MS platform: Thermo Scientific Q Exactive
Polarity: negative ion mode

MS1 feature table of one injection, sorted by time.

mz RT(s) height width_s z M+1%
516.951 372 3.9e4 9 - -
206.942 372 3.0e4 8 - -
148.906 372 1.3e5 3 - -
163.941 372 5.6e4 12 - -
139.040 372 4.0e4 11 - -
169.051 372 3.8e4 74 - -
159.002 373 2.4e5 6 - -
123.057 373 9.3e4 26 - -
157.994 373 8.2e4 25 - -
168.002 373 6.0e4 6 - -
196.073 373 5.8e4 11 - -
112.999 373 5.3e4 32 - -
166.051 373 4.5e4 25 - -
110.036 373 4.0e4 24 - -
162.940 374 5.5e4 5 - -
122.061 374 4.2e4 5 - -
181.917 374 4.0e4 19 - -
158.911 374 5.4e4 19 - -
204.968 374 3.8e4 18 - -
165.038 375 2.4e5 19 - -
368.977 375 9.5e4 9 - -
148.970 375 8.4e4 8 - -
450.980 375 7.4e4 13 - -
213.015 375 6.8e4 19 - -
152.919 375 5.9e4 20 - -
112.923 375 5.4e4 20 - -
115.921 375 4.0e4 6 - -
212.093 375 3.9e4 12 - -
168.030 375 3.7e4 18 - -
140.856 375 3.6e4 9 - -
122.033 375 2.0e5 152 - -
156.912 375 1.5e5 21 - -
101.981 375 9.4e4 8 - -
338.999 375 3.3e4 19 - -
248.973 375 3.1e4 23 - -
103.025 376 7.2e4 17 - -
434.948 376 5.5e4 5 - -
122.025 376 5.5e4 18 - -
173.118 376 3.6e4 43 - -
158.989 377 1.6e5 27 - -
123.946 377 5.9e4 5 - -
154.947 377 4.4e4 21 - -
141.045 377 3.5e4 6 - -
182.893 377 3.3e4 12 - -
196.025 377 3.2e4 13 - -
195.077 377 3.1e4 15 - -
119.976 377 1.8e5 17 - -
159.939 377 1.5e5 14 - -
253.086 377 1.0e5 8 - -
128.045 377 7.7e4 62 - -
164.984 377 5.3e4 17 - -
161.936 377 4.9e4 14 - -
161.884 377 4.7e4 9 - -
132.930 377 3.2e4 30 - -
211.134 377 3.1e4 12 - -
88.004 378 2.2e5 20 - -
130.931 378 6.1e4 29 - -
201.983 378 3.1e4 14 - -
159.887 378 2.0e5 14 - -
99.047 378 8.0e4 54 - -
161.885 378 6.8e4 13 - -
158.082 378 3.8e4 25 - -
228.068 378 3.0e4 14 - -
158.939 379 2.8e5 19 - -
124.984 379 1.4e5 9 - -
164.042 379 1.1e5 18 - -
135.971 379 9.1e4 22 - -
182.920 379 8.0e4 5 - -
320.092 379 6.0e4 9 - -
167.071 379 4.2e4 166 - -
142.925 379 3.9e4 14 - -
163.882 379 3.6e4 7 - -
83.050 379 3.2e4 14 - -
202.026 380 1.5e5 26 - -
232.975 380 6.1e4 25 - -
117.929 380 5.5e4 13 - -
92.034 380 4.9e4 28 - -
183.005 380 4.9e4 21 - -
191.092 380 3.9e4 17 - -
98.949 380 3.5e4 11 - -
142.074 380 6.3e4 14 - -
191.020 380 5.0e4 17 - -
135.030 380 4.7e4 13 - -
219.007 380 4.5e4 20 - -
163.040 380 3.8e4 41 - -
105.038 380 3.8e4 28 - -
156.067 380 3.1e4 31 - -
77.015 380 3.0e4 23 - -
165.040 381 8.4e4 15 - -
90.028 381 5.6e4 14 - -
116.044 381 5.5e4 201 - -
145.006 381 4.5e4 17 - -
136.862 382 1.9e5 17 - -
120.038 382 6.0e4 31 - -
149.046 382 5.2e4 14 - -
158.909 383 4.4e4 22 - -
139.040 383 3.5e4 11 - -
333.155 383 3.4e4 17 - -
116.035 383 1.1e5 24 - -
102.020 383 5.2e4 12 - -
167.044 383 5.1e4 16 - -
153.031 383 4.1e4 23 - -
139.015 383 3.8e4 19 - -
117.075 383 3.1e4 15 - -
127.051 384 2.8e5 15 - -
256.996 384 4.5e4 24 - -
168.013 384 4.0e4 15 - -
331.050 384 3.6e4 18 - -
271.888 384 3.0e4 11 - -
125.945 384 7.3e4 18 - -
161.082 384 7.3e4 14 - -
249.047 384 5.3e4 12 - -
172.961 384 3.9e4 76 - -
142.051 384 3.4e4 175 - -
159.066 385 2.6e5 52 - -
215.092 385 1.2e5 153 - -
127.040 385 1.2e5 177 - -
123.858 385 9.7e4 18 - -
201.077 385 9.0e4 85 - -
179.919 385 7.9e4 25 - -
72.009 385 7.2e4 27 - -
314.946 385 5.8e4 20 - -
245.103 385 5.5e4 54 - -
97.029 385 5.1e4 94 - -
94.972 385 4.6e4 33 - -
146.059 385 4.0e4 16 - -
173.956 385 3.2e5 80 - -
143.915 385 2.1e5 18 - -
234.976 385 1.7e5 28 - -
184.919 385 1.1e5 12 - -
177.077 385 1.1e5 15 - -
143.046 385 1.0e5 11 - -
277.129 385 7.6e4 162 - -
147.066 385 7.4e4 16 - -
220.996 385 6.7e4 22 - -
243.124 385 6.0e4 176 - -
141.895 385 5.1e4 23 - -
110.025 385 4.9e4 25 - -
124.040 385 4.8e4 31 - -
100.926 385 4.0e4 12 - -
84.009 385 3.9e4 112 - -
94.965 385 3.6e4 39 - -
139.897 386 1.4e5 24 - -
203.930 386 3.9e4 18 - -
203.023 387 1.7e5 27 - -
157.871 387 1.4e5 10 - -
182.921 387 3.0e5 11 - -
99.926 387 2.7e5 17 - -
174.992 387 2.2e5 25 - -
218.006 387 2.1e5 25 - -
130.051 387 6.3e4 20 - -
157.872 388 2.6e5 11 - -
143.071 388 2.4e5 214 - -
138.860 388 1.4e5 14 - -
159.869 388 1.3e5 10 - -
233.103 388 6.8e4 44 - -
203.092 388 6.7e4 15 - -
164.035 388 4.4e4 27 - -
181.927 388 3.6e4 11 - -
154.942 388 3.5e4 15 - -
269.889 388 3.2e4 15 - -
163.061 388 3.0e4 20 - -
186.038 388 2.9e5 20 - -
236.971 388 9.6e4 27 - -
106.041 388 5.1e4 10 - -
268.041 388 4.2e4 13 - -
208.020 388 3.0e4 19 - -
123.946 389 9.7e4 20 - -
105.039 389 8.3e4 19 - -
93.035 390 7.7e4 195 - -
352.945 390 5.4e4 22 - -
141.894 390 4.2e4 19 - -
152.986 390 6.8e4 6 - -
228.799 390 4.7e4 65 - -
144.975 390 3.0e4 30 - -
189.013 391 1.7e5 18 - -
201.113 391 7.6e4 7 - -
124.007 391 6.8e4 6 - -
125.855 391 6.7e4 5 - -
137.905 391 6.0e4 13 - -
181.014 391 5.8e4 7 - -
83.001 391 5.5e4 15 - -
290.023 391 3.0e4 13 - -
310.935 391 4.2e4 20 - -
231.060 391 3.0e4 14 - -
246.981 392 1.8e5 87 - -
286.974 392 8.3e4 39 - -
179.035 392 3.9e4 8 - -
229.108 392 3.3e4 38 - -
154.942 392 3.3e4 4 - -
144.028 392 3.0e4 23 - -
270.942 393 6.0e4 15 - -
83.049 393 5.2e4 20 - -
183.898 393 4.8e4 11 - -
128.940 393 4.0e4 25 - -
202.072 394 5.7e4 5 - -
227.937 394 3.1e4 4 - -
96.046 396 4.3e4 5 - -
140.036 396 6.7e4 7 - -
134.895 396 4.0e4 14 - -
184.025 396 3.0e4 5 - -
105.019 397 3.7e4 21 - -
141.071 398 3.0e5 3 - -
217.108 398 4.8e4 44 - -
106.041 398 4.3e4 4 - -
187.097 399 1.9e5 16 - -
83.001 399 5.3e4 33 - -
187.109 399 3.1e4 4 - -
186.104 401 1.7e5 383 1 17
160.935 401 1.1e5 24 - -
86.025 402 6.0e4 19 - -
254.034 402 3.2e4 4 - -
132.966 403 9.8e4 8 - -
71.014 403 3.0e5 8 - -
348.087 404 5.1e4 5 - -
132.992 404 3.1e4 32 - -
161.045 405 3.3e5 47 1 8
398.120 405 6.5e4 11 - -
243.083 405 4.4e4 15 - -
135.019 405 1.3e5 15 - -
143.035 406 4.5e4 182 - -
159.939 406 4.3e4 19 - -
278.073 407 3.5e4 19 - -
165.038 408 9.5e4 107 - -
187.109 408 4.6e4 7 - -
145.971 408 3.9e4 39 - -
173.082 408 9.1e4 47 - -
317.120 409 1.4e5 14 - -
237.084 409 6.0e4 11 - -
181.135 409 4.3e4 101 - -
108.046 409 3.9e4 195 - -
196.073 409 3.4e4 115 - -
133.064 409 1.1e5 15 - -
186.088 409 4.1e4 16 - -
219.087 411 6.8e4 35 - -
105.046 411 3.2e4 120 - -
225.796 411 1.9e5 52 - -
150.921 411 1.6e5 56 - -
256.091 411 1.3e5 18 - -
303.145 411 3.0e4 161 - -
123.858 412 1.2e5 12 - -
148.991 412 4.4e4 6 - -
131.035 412 3.6e5 51 1 6
141.070 412 2.5e5 2 - -
227.794 412 5.9e4 11 - -
141.071 413 3.4e5 2 - -
245.845 413 9.5e4 36 - -
187.109 413 6.1e4 5 - -
224.803 414 2.7e5 71 - -
205.072 414 1.3e5 47 - -
236.879 414 1.0e5 44 - -
187.061 414 9.2e4 55 - -
176.817 414 6.3e4 46 - -
273.053 414 1.6e5 7 - -
207.081 414 1.1e5 5 - -
247.843 414 9.9e4 19 - -
125.945 414 9.8e4 14 - -
238.877 414 7.9e4 45 - -
178.815 414 7.4e4 45 - -
189.077 414 4.9e4 63 - -
434.563 414 3.0e4 8 - -
226.801 415 1.3e5 68 - -
152.919 415 6.8e4 40 - -
126.903 415 4.5e4 62 - -
249.840 415 3.6e4 17 - -
123.859 415 1.0e5 7 - -
217.072 415 5.0e4 18 - -
105.961 415 4.1e4 120 - -
123.946 416 1.3e5 7 - -
125.945 416 9.0e4 9 - -
187.109 416 6.3e4 4 - -
83.049 416 5.3e4 30 - -
355.056 416 3.9e4 7 - -
124.899 416 3.8e4 88 - -
121.072 416 3.2e4 57 - -
140.963 417 3.0e5 4 - -
119.976 418 1.5e5 19 - -
122.976 418 4.2e4 17 - -
152.002 419 1.4e5 13 - -
140.964 419 3.6e5 5 - -
123.947 420 8.5e4 2 - -
125.946 420 6.7e4 2 - -
80.917 420 3.2e4 114 - -
123.858 421 9.6e4 10 - -
125.855 421 7.4e4 10 - -
132.965 421 5.7e4 10 - -
83.001 421 5.2e4 10 - -
120.987 421 3.0e4 108 - -
164.042 422 5.3e4 66 - -
320.092 422 2.3e5 11 1 13
296.052 422 9.4e4 17 - -
141.070 423 3.5e5 3 - -
312.172 423 3.2e4 106 - -
123.946 424 8.8e4 8 - -
125.945 424 6.7e4 8 - -
404.105 424 3.6e4 23 - -
144.067 424 1.3e5 7 - -
347.103 425 2.4e5 11 1 12
170.046 425 4.6e4 7 - -
159.030 425 3.5e4 77 - -
141.034 425 3.1e4 14 - -
394.135 425 3.0e4 8 - -
430.390 426 3.1e4 104 - -
116.979 427 3.7e4 10 - -
141.070 427 2.9e5 2 - -
122.025 428 1.2e5 26 - -
141.071 428 3.6e5 2 - -
123.947 429 8.3e4 14 - -
166.014 430 2.4e5 23 1 8
341.109 430 2.3e5 20 1 14
483.133 430 5.2e4 17 - -
297.243 430 4.1e4 165 - -
193.035 430 2.5e5 13 - -
83.050 430 3.4e4 7 - -
99.009 431 1.5e5 8 - -
123.858 431 1.0e5 14 - -
125.855 431 7.9e4 17 - -
83.001 431 5.0e4 20 - -
129.019 432 2.6e5 54 1 8
182.922 432 5.1e4 11 - -
141.070 433 3.6e5 4 - -
140.963 433 2.5e5 4 - -
240.081 433 3.3e4 18 - -
180.059 433 4.0e4 18 - -
212.093 434 1.4e5 7 - -
83.050 434 3.3e4 10 - -
141.071 436 3.6e5 3 - -
140.963 438 3.6e5 5 - -
281.249 438 3.6e4 140 - -
104.021 439 2.1e5 112 - -
141.071 441 3.6e5 4 1 5
123.946 441 1.1e5 13 - -
206.942 442 3.2e4 75 - -
141.070 443 2.7e5 4 - -
132.965 443 7.6e4 2 - -
123.989 443 3.4e4 115 - -
125.945 444 8.3e4 14 - -
94.030 445 6.7e4 35 - -
140.963 445 3.4e5 6 - -
134.866 445 2.7e5 16 - -
169.850 445 1.2e5 117 - -
123.858 445 1.1e5 6 - -
125.855 445 8.6e4 12 - -
216.830 446 1.0e5 25 - -
413.123 446 6.2e4 10 - -
301.217 446 3.2e4 88 - -
212.835 447 3.6e5 30 - -
175.036 447 9.3e4 8 - -
182.009 447 4.5e4 11 - -
332.034 447 3.5e4 13 - -
206.058 447 4.7e4 8 - -
123.946 448 1.1e5 20 - -
125.945 448 8.6e4 20 - -
290.023 448 3.2e4 17 - -
250.031 448 1.6e5 12 - -
288.120 448 6.0e4 11 - -
231.023 448 4.5e4 10 - -
214.833 449 3.2e5 26 - -
228.049 449 8.4e4 11 - -
168.028 449 2.4e5 13 - -
124.905 449 1.2e5 131 - -
171.848 449 3.4e4 38 - -
133.063 452 1.5e5 9 - -
126.056 452 1.3e5 195 - -
167.851 452 7.7e4 121 - -
83.001 452 4.7e4 14 - -
217.836 452 1.2e5 133 - -
123.858 453 1.0e5 12 - -
125.855 453 7.9e4 10 - -
132.965 454 3.0e5 7 - -
432.043 454 5.8e4 27 - -
301.166 454 3.3e4 136 - -
271.228 454 3.1e4 34 - -
413.170 455 4.9e4 21 - -
307.074 455 4.6e4 12 - -
132.965 455 3.5e5 2 1 5
272.089 457 1.3e5 17 - -
679.106 457 3.8e4 12 - -
236.988 458 6.7e4 9 - -
304.061 458 6.2e4 17 - -
279.035 458 4.7e4 9 - -
217.992 458 3.5e4 12 - -
350.040 458 1.5e5 20 - -
72.993 458 1.3e5 17 - -
321.087 458 1.2e5 23 - -
79.957 458 1.0e5 37 - -
410.061 458 9.0e4 16 - -
159.011 458 5.3e4 11 - -
307.076 458 3.9e4 16 - -
353.149 458 3.7e4 23 - -
635.142 458 3.2e4 11 - -
71.013 460 2.4e5 17 - -
95.952 460 8.6e4 23 - -
305.903 460 4.6e4 4 - -
657.124 460 3.0e4 16 - -
141.071 460 3.4e5 5 - -
179.038 460 1.9e5 35 - -
372.022 460 5.1e4 20 - -
111.947 461 3.7e4 18 - -
113.989 462 3.3e4 134 - -
